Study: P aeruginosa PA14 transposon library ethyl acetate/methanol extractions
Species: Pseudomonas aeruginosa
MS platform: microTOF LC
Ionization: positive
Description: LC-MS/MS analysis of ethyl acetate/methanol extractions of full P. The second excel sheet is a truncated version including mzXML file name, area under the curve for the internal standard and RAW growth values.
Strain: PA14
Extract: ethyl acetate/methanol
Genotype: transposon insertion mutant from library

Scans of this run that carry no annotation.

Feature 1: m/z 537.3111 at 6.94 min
{"ions": [[235.0402,5],[258.1454,5],[260.1669,27],[261.1651,7],[270.1828,5],[272.8716,9],[274.1788,6],[286.1811,6],[306.1982,7],[312.1833,6],[324.2123,7],[346.4211,5],[406.3364,6],[517.3362,6],[535.4549,5],[537.3092,100]]}

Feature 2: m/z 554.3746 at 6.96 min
{"ions": [[96.0907,52],[229.1564,29],[256.1022,39],[270.1943,27],[273.1781,37],[285.2017,44],[286.1866,29],[287.1858,32],[299.3411,25],[302.1750,31],[310.1268,31],[310.2279,39],[340.3200,71],[355.3412,28],[357.1820,32],[365.3841,36],[483.2682,35],[495.4224,29],[543.3770,31],[550.6185,28],[551.3403,61],[551.6232,100],[552.3532,27],[552.6268,40]]}

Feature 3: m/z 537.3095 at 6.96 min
{"ions": [[161.0029,5],[174.0688,5],[180.1592,5],[258.1566,4],[260.1576,6],[282.2813,5],[286.1765,7],[289.2744,5],[302.1529,5],[415.2779,5],[441.3414,4],[499.3744,4],[534.5319,4],[537.3060,100]]}

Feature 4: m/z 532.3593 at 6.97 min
{"ions": [[133.0858,9],[155.0736,6],[160.0339,8],[242.1495,6],[260.1576,6],[275.1623,6],[302.1639,9],[312.2069,5],[330.2439,6],[361.2654,6],[363.1821,6],[392.3018,6],[429.2795,7],[432.2562,8],[446.2695,6],[462.3000,5],[473.4400,5],[530.3894,10],[532.3600,100]]}

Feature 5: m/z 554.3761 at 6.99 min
{"ions": [[102.0987,8],[143.1062,11],[161.1406,10],[181.0245,7],[192.0710,6],[200.1127,7],[211.1069,9],[219.0711,7],[229.1470,9],[244.9249,10],[252.1194,7],[261.1797,8],[270.1786,13],[271.1803,7],[273.2099,8],[286.1823,7],[288.2023,7],[293.1360,10],[300.3003,9],[301.2010,6],[317.2278,6],[340.3163,14],[341.3047,9],[354.3450,9],[365.7500,11],[370.3233,6],[379.1083,8],[405.2981,8],[411.3647,7],[435.2700,8],[454.2362,6],[525.2846,6],[550.6422,15],[551.6414,26],[552.6373,12],[554.3746,100]]}

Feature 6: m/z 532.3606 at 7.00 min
{"ions": [[167.0519,8],[211.1717,5],[249.1828,7],[258.1978,6],[260.1557,8],[266.1757,7],[272.1573,6],[286.1716,6],[326.2254,6],[362.1506,7],[406.2403,8],[413.2284,7],[513.4391,5],[529.3572,8],[530.3764,7],[530.4982,5],[532.3585,100]]}

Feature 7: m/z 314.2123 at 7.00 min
{"ions": [[78.0469,6],[115.0574,3],[118.0714,5],[119.0778,4],[146.0569,5],[156.0118,4],[158.0565,5],[159.0679,5],[172.0598,3],[173.0780,6],[174.0521,8],[175.0665,26],[176.0677,9],[184.0756,14],[186.0588,5],[188.0706,16],[189.0758,5],[190.0622,3],[196.0757,4],[198.0980,4],[200.0712,5],[260.0576,16],[261.0736,4],[262.0632,4],[286.2147,5],[296.2106,3],[296.3313,5],[299.2351,7],[312.3586,17],[314.2148,100]]}

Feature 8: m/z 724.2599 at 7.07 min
{"ions": [[226.9619,3],[241.2113,3],[258.9665,3],[279.1083,5],[286.1930,3],[295.0886,3],[333.0345,4],[335.0402,4],[337.1543,3],[351.1027,3],[359.0443,3],[369.0656,2],[379.0710,2],[399.0840,3],[413.2678,2],[415.1143,9],[420.9920,3],[433.1171,3],[435.1203,2],[436.1081,2],[493.1536,2],[549.2173,6],[579.5317,3],[587.2789,3],[627.1691,5],[629.1805,2],[667.1984,13],[668.2138,2],[669.1933,6],[683.2333,100],[684.2347,36],[685.2291,50],[686.2358,10],[687.2180,3],[703.2490,3],[721.3623,3]]}

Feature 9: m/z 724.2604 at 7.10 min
{"ions": [[223.0516,3],[241.1985,3],[260.1662,2],[279.1041,5],[286.1753,2],[333.0371,4],[334.0406,2],[359.0527,4],[361.0459,4],[387.0854,2],[399.0875,5],[402.0805,3],[415.1134,5],[416.1092,4],[417.1311,4],[431.1107,2],[433.1001,3],[477.0674,3],[495.0543,3],[549.2132,4],[627.1630,3],[654.8070,2],[667.2083,12],[668.2086,5],[669.2006,9],[683.2314,100],[684.2366,22],[685.2328,30],[685.6633,2],[686.2225,6],[721.3513,3]]}

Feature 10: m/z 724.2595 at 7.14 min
{"ions": [[226.9457,3],[241.1920,4],[276.1465,2],[331.2148,3],[333.0372,5],[349.0767,2],[359.0412,5],[361.0397,4],[381.0706,3],[383.0561,3],[395.0210,3],[399.0780,8],[413.2647,2],[415.1095,11],[433.1292,2],[493.1548,3],[549.2082,4],[627.1736,5],[629.1642,3],[667.2023,16],[668.2129,3],[669.2026,7],[670.2024,3],[683.2313,100],[684.2369,31],[685.2289,37],[685.4395,2],[686.2351,9],[687.2150,4],[701.2379,2]]}

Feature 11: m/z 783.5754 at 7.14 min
{"ions": [[162.0967,3],[171.0045,2],[189.0146,5],[254.9814,2],[257.1949,3],[260.1679,3],[281.1687,3],[286.1822,4],[301.1406,12],[302.1529,6],[314.2036,7],[315.2100,3],[317.2390,3],[390.8010,2],[391.2860,21],[392.2863,6],[392.9518,2],[393.2954,100],[394.2970,30],[395.2904,3],[396.2914,3],[411.2998,3],[413.2651,84],[414.2637,30],[415.2915,2],[431.2894,3],[520.2563,3],[643.2606,2],[717.3314,3]]}

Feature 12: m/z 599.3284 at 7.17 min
{"ions": [[109.0994,2],[165.1049,2],[201.1055,2],[216.0623,1],[249.0719,2],[260.1641,28],[261.1654,2],[265.1884,2],[273.0937,2],[284.1623,2],[286.1877,3],[288.1912,2],[296.2103,4],[299.0915,2],[315.1194,2],[321.2020,2],[329.1096,1],[330.1511,2],[331.1131,1],[341.2690,2],[364.1423,2],[426.4052,1],[427.1953,2],[439.2478,2],[451.2926,2],[455.2144,2],[467.2607,3],[471.2650,2],[481.2525,2],[527.3459,2],[557.1926,2],[557.3732,1],[563.3785,1],[581.3724,2],[591.4362,1],[599.3248,100]]}

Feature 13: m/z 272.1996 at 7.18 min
{"ions": [[117.0554,19],[130.0710,19],[146.0583,32],[147.0656,17],[158.0542,16],[159.0674,66],[160.0704,16],[168.0831,32],[172.0715,38],[173.0793,48],[174.1024,20],[175.0607,78],[184.0832,37],[185.0783,41],[186.0656,16],[187.0511,15],[188.0724,17],[191.0562,11],[193.0703,17],[197.0764,12],[198.0888,39],[233.0614,16],[235.0899,20],[236.1074,12],[262.8891,23],[270.1871,100]]}

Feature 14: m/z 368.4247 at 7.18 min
{"ions": [[123.0823,10],[175.0625,7],[203.0990,7],[324.3256,63],[325.3321,5],[352.2066,5],[366.3106,4],[368.4239,100]]}

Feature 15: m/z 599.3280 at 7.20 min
{"ions": [[171.1042,1],[260.1624,8],[261.1707,3],[286.1827,2],[312.1872,1],[375.2573,1],[449.2089,1],[505.2779,1],[506.2912,1],[596.5006,1],[599.3246,100]]}

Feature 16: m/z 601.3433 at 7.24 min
{"ions": [[117.9808,1],[159.0590,1],[163.1479,1],[175.0584,1],[186.0666,1],[216.1458,1],[260.1604,1],[261.1709,1],[286.1739,1],[291.1190,1],[304.1493,1],[309.1121,1],[315.2200,1],[316.2393,1],[340.2087,1],[377.3090,1],[395.1713,1],[397.3664,1],[506.2902,1],[557.3560,1],[567.0891,1],[581.3394,1],[584.2785,1],[585.8666,1],[598.4088,1],[599.3237,22],[601.3383,100]]}

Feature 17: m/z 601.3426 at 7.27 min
{"ions": [[215.1353,6],[255.2251,4],[285.2010,6],[286.1825,3],[287.1743,5],[288.1906,4],[326.1668,4],[571.6377,4],[584.3566,6],[598.5043,4],[598.6182,6],[599.3304,23],[601.3434,100]]}

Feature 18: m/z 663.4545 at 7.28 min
{"ions": [[108.0830,4],[132.0873,3],[161.1320,4],[242.9530,4],[251.1580,2],[288.2014,4],[305.1288,4],[327.0918,7],[330.3705,3],[380.2125,2],[383.1377,34],[384.1272,7],[401.1626,5],[439.2017,65],[440.2006,21],[441.2432,4],[457.2147,3],[493.7311,4],[495.2631,100],[496.2644,29],[497.2701,5],[513.2709,4],[551.3222,77],[552.3326,16],[553.3282,6],[565.6793,5],[576.3718,4],[582.3398,3],[607.3876,14],[608.4066,18],[648.9783,5],[663.4600,8]]}

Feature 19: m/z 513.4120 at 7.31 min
{"ions": [[83.0866,7],[143.0143,22],[200.1669,9],[377.3236,6],[451.3340,6],[511.2965,5],[511.4118,6],[513.4135,100]]}

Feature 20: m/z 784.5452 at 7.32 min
{"ions": [[122.0978,100],[123.0924,15],[124.0884,10],[179.1087,5],[180.9646,4],[276.1575,4],[344.1961,4],[449.2375,3],[495.2633,11],[551.3323,5],[591.5458,4],[607.3785,9],[663.4476,3]]}

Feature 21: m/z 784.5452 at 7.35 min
{"ions": [[120.0817,4],[122.0977,100],[123.0974,18],[124.0840,12],[383.1284,4],[439.1975,3],[480.5132,6],[551.3085,9],[607.4338,5],[608.3947,7],[664.4619,4]]}

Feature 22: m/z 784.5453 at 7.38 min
{"ions": [[118.0921,4],[122.0954,100],[123.0938,20],[124.0908,9],[327.2621,3],[442.2123,3],[551.3334,12],[607.3837,4],[663.4466,4]]}

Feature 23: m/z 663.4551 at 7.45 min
{"ions": [[210.1171,3],[251.0453,8],[307.1109,3],[327.0804,6],[328.0932,3],[363.1630,6],[366.2501,3],[371.2808,5],[383.1416,41],[384.1458,8],[386.1609,4],[439.2047,75],[440.1990,8],[459.3219,3],[492.7310,3],[494.0052,3],[494.3169,3],[495.2676,100],[496.2709,32],[497.2816,4],[551.3233,68],[552.3333,27],[553.3377,6],[607.3904,22],[608.3966,10],[609.3932,4]]}

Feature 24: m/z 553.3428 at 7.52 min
{"ions": [[95.0932,4],[159.0751,6],[190.0436,5],[258.1453,5],[260.1652,4],[261.1649,5],[268.1643,4],[286.1593,6],[287.1413,5],[288.1900,5],[298.3518,15],[299.3502,4],[311.2265,7],[314.2175,7],[329.8140,6],[333.1795,4],[413.2651,4],[419.3908,4],[439.1996,4],[441.2170,14],[459.2332,6],[497.2774,100],[497.5840,4],[498.2829,30],[516.2780,7],[550.6237,71],[551.6265,42]]}

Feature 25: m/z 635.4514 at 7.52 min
{"ions": [[89.0515,6],[284.2647,4],[297.9119,6],[341.2558,9],[363.2412,3],[487.3664,3],[509.3056,21],[633.3854,3],[635.4434,100]]}

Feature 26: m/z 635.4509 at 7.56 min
{"ions": [[190.1671,4],[201.1594,4],[226.9517,2],[227.9514,3],[288.1906,2],[293.1678,2],[327.3421,3],[337.1595,5],[341.2684,4],[495.2653,3],[504.4570,3],[509.2975,6],[510.3150,4],[545.3984,2],[632.3865,3],[633.4473,5],[635.4479,100]]}

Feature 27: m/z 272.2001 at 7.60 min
{"ions": [[146.0559,10],[156.1779,9],[159.0683,52],[167.0672,9],[172.0781,15],[173.0768,6],[175.0663,13],[183.0615,7],[184.0782,18],[185.0844,26],[185.8282,4],[186.0550,13],[187.0849,8],[188.0678,10],[198.0876,12],[200.1113,11],[234.0049,12],[254.1865,9],[270.1807,21],[272.1971,100]]}

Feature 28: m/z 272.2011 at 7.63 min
{"ions": [[72.0731,7],[158.0641,5],[159.0670,25],[160.0738,5],[170.0968,7],[172.0752,36],[175.0610,33],[184.0744,14],[185.0810,21],[188.0721,7],[198.0974,4],[199.0944,7],[200.1120,5],[270.1830,23],[272.1995,100]]}

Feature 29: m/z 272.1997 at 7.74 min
{"ions": [[159.0678,40],[170.0555,6],[172.0746,32],[173.0777,20],[174.0855,6],[175.0589,13],[184.0694,20],[185.0846,35],[186.0816,6],[198.0938,8],[199.0947,5],[259.1918,9],[270.1843,35],[272.2005,100]]}

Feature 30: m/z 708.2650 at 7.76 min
{"ions": [[223.0518,2],[260.1628,3],[265.0995,2],[299.0315,4],[315.0598,6],[317.0392,13],[319.0409,4],[333.0645,10],[383.0831,11],[384.0948,3],[399.0813,2],[415.1150,4],[417.1205,5],[433.1222,9],[435.1237,6],[447.0403,2],[461.0818,3],[464.0433,3],[477.1674,3],[479.0806,3],[597.1354,2],[611.1739,4],[651.2043,17],[652.2098,8],[653.2061,9],[667.2372,100],[668.2393,29],[669.2353,50],[670.2397,16],[671.2158,4],[683.8271,2],[685.2454,5],[687.2557,2]]}

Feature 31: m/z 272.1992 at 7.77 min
{"ions": [[158.0648,6],[159.0722,18],[168.0835,5],[172.0798,13],[173.0854,9],[174.0608,4],[175.0630,11],[184.0738,32],[185.0813,16],[186.0939,5],[188.0694,5],[198.0862,6],[200.0769,4],[270.1896,31],[270.3163,8],[272.2020,100]]}

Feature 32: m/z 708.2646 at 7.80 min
{"ions": [[185.0786,11],[258.1581,12],[261.1723,8],[263.1181,7],[270.1958,10],[288.1821,8],[299.0271,16],[301.0222,10],[319.0305,11],[319.9029,11],[333.0306,21],[337.1388,10],[363.0505,9],[365.1547,10],[383.0863,17],[399.0926,9],[400.0742,10],[417.1214,18],[433.1249,12],[435.1211,8],[445.0247,16],[454.2113,7],[541.0943,8],[551.3584,8],[595.2126,7],[635.1422,9],[651.2076,15],[652.2027,7],[653.1890,9],[667.2470,100],[668.2536,42],[669.2341,52],[670.2292,20],[672.2084,7],[686.2505,7],[687.2472,8]]}

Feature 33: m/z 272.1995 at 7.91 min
{"ions": [[131.0779,8],[147.0669,15],[158.0556,12],[159.0674,21],[172.0730,52],[173.0963,8],[174.0595,6],[175.0661,5],[184.0738,34],[185.0784,20],[186.0563,10],[187.0937,6],[188.0715,8],[189.0834,10],[198.0878,10],[204.1349,8],[228.1047,9],[245.1828,8],[255.1225,8],[270.1858,39],[270.2766,5],[272.1994,100]]}

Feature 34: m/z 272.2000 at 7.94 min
{"ions": [[85.1028,7],[102.0921,6],[147.0598,7],[158.0643,6],[159.0641,31],[160.0740,9],[162.0478,5],[172.0788,33],[173.0777,9],[174.0518,8],[175.0624,15],[184.0779,12],[185.0818,15],[188.0668,8],[198.0887,5],[259.1918,5],[270.1872,30],[272.1971,100]]}

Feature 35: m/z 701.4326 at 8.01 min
{"ions": [[188.0894,7],[217.0278,10],[226.9419,8],[244.1465,15],[259.1502,8],[260.1730,16],[261.1712,14],[288.1904,7],[362.9259,10],[363.1689,8],[504.8289,8],[540.4670,9],[565.4515,8],[629.5587,7],[631.5206,8],[645.3295,8],[697.5953,9],[698.4249,7],[701.4263,100]]}

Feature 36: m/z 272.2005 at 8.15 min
{"ions": [[145.0564,7],[159.0678,44],[160.0735,16],[167.0675,7],[168.0774,12],[169.0838,6],[172.0807,7],[184.0735,34],[185.0796,19],[186.0797,9],[197.0666,6],[198.0880,8],[200.1116,5],[270.1862,51],[272.1996,100]]}

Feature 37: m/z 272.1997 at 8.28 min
{"ions": [[146.0570,19],[158.0647,10],[159.0646,21],[160.0751,8],[168.0798,14],[172.0736,10],[173.0782,10],[176.0763,8],[184.0762,39],[185.0840,22],[186.0671,5],[200.1128,7],[270.1891,24],[272.1986,100]]}

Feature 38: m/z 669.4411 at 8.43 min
{"ions": [[140.0725,7],[153.0957,10],[158.9714,8],[183.0714,9],[222.1195,8],[260.1886,7],[283.2569,11],[286.1890,19],[288.1937,28],[311.2935,19],[328.7863,12],[593.3917,11],[643.5359,10],[667.5875,9],[669.4438,100]]}

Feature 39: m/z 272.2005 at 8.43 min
{"ions": [[158.0566,5],[159.0731,24],[160.0732,7],[168.0833,11],[172.0784,15],[173.0864,8],[175.0646,21],[184.0724,43],[185.0819,13],[186.0588,5],[187.0949,8],[188.0727,6],[209.0098,8],[270.1880,59],[272.2015,100]]}

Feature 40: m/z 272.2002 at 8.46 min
{"ions": [[146.0648,8],[158.0648,7],[159.0654,31],[160.0826,8],[166.0568,11],[168.0918,8],[169.0601,9],[173.0831,9],[175.0630,21],[180.0656,10],[184.0762,26],[185.0825,13],[186.0930,12],[187.0952,8],[216.1004,7],[270.1884,78],[270.2997,9],[272.2014,100]]}

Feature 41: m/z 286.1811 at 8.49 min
{"ions": [[116.0508,13],[146.0569,18],[147.0755,15],[155.0658,11],[158.0645,15],[159.0666,36],[172.0732,13],[174.0689,11],[175.0643,67],[184.0772,11],[186.0615,100],[187.0513,24],[188.0724,20],[189.0743,31],[198.0979,19],[201.0695,18],[209.1203,18],[212.1082,13],[214.0901,14],[238.1098,10],[245.1344,11]]}
